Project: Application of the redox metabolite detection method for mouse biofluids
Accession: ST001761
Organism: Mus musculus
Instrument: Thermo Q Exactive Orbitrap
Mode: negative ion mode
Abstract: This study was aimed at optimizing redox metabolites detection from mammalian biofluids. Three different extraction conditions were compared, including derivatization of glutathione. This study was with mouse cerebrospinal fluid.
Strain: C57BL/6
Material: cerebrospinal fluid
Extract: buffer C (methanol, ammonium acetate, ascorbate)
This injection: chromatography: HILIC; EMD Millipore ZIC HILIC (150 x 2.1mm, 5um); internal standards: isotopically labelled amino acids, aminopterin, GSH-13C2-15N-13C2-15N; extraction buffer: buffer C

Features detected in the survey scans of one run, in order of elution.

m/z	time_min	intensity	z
144.968	8.20	3.7e4	-
212.002	8.20	3.1e4	-
145.002	8.20	3.0e4	-
302.026	8.20	2.5e4	-
305.015	8.20	2.5e4	-
351.008	8.20	2.2e4	-
330.919	8.20	1.9e4	-
464.991	8.20	1.7e4	-
331.029	8.22	7.4e4	-
105.056	8.22	2.8e4	-
217.048	8.22	2.5e4	-
199.134	8.22	2.5e4	-
358.016	8.22	2.4e4	-
127.040	8.22	1.9e4	-
123.056	8.22	1.9e4	-
226.018	8.22	1.7e4	-
202.973	8.25	1.3e5	-
303.034	8.25	7.3e4	-
156.967	8.25	5.0e4	-
145.061	8.25	3.4e4	-
277.145	8.25	2.9e4	-
111.045	8.25	2.5e4	-
423.040	8.25	2.5e4	-
128.997	8.25	2.4e4	-
282.913	8.25	2.4e4	-
211.134	8.25	2.0e4	-
360.992	8.25	1.9e4	-
431.030	8.25	1.8e4	-
127.004	8.28	6.1e4	-
222.992	8.28	4.9e4	-
145.025	8.28	4.1e4	-
312.010	8.28	2.7e4	-
166.023	8.28	1.8e4	-
359.024	8.29	4.6e4	-
394.966	8.30	1.4e5	1
292.039	8.30	4.9e4	-
93.019	8.30	2.8e4	-
160.025	8.30	2.8e4	-
332.062	8.30	2.6e4	-
380.064	8.30	2.1e4	-
270.252	8.30	2.0e4	-
113.097	8.30	1.9e4	-
240.059	8.30	1.8e4	-
233.191	8.30	1.7e4	-
313.018	8.33	7.6e4	-
92.022	8.33	6.4e4	-
297.023	8.33	6.4e4	-
198.986	8.33	4.1e4	-
146.025	8.33	3.8e4	-
178.096	8.33	3.2e4	-
341.013	8.33	2.9e4	-
86.000	8.33	2.6e4	-
130.087	8.33	1.9e4	-
112.999	8.33	1.8e4	-
137.036	8.35	2.8e4	-
167.037	8.35	2.2e4	-
137.967	8.35	2.2e4	-
201.113	8.35	2.0e4	-
320.984	8.35	2.0e4	-
125.097	8.35	1.8e4	-
93.019	8.38	4.2e4	-
112.040	8.38	1.9e4	-
158.994	8.38	1.9e4	-
146.025	8.40	4.6e4	-
198.954	8.40	3.5e4	-
137.024	8.40	3.2e4	-
168.013	8.40	2.9e4	-
290.088	8.40	2.4e4	-
182.075	8.40	2.2e4	-
159.103	8.40	1.9e4	-
74.025	8.40	1.8e4	-
319.031	8.43	6.3e4	-
156.943	8.43	4.9e4	-
107.050	8.43	4.2e4	-
162.960	8.43	3.2e4	-
206.950	8.43	2.8e4	-
185.013	8.43	2.4e4	-
212.018	8.43	2.4e4	-
169.098	8.43	2.0e4	-
236.174	8.43	1.9e4	-
134.046	8.45	5.4e4	-
227.129	8.45	2.0e4	-
250.948	8.45	1.9e4	-
77.970	8.45	1.8e4	-
272.944	8.45	1.7e4	-
116.072	8.45	1.7e4	-
372.067	8.45	1.7e4	-
122.968	8.48	4.3e4	-
122.033	8.48	2.9e4	-
163.113	8.48	2.9e4	-
145.087	8.48	2.1e4	-
165.997	8.48	1.9e4	-
297.244	8.48	1.8e4	-
251.165	8.48	1.8e4	-
90.971	8.50	1.2e5	-
96.977	8.50	1.1e5	-
305.052	8.50	5.5e4	-
140.978	8.50	4.8e4	-
188.939	8.50	4.6e4	-
228.932	8.50	4.2e4	-
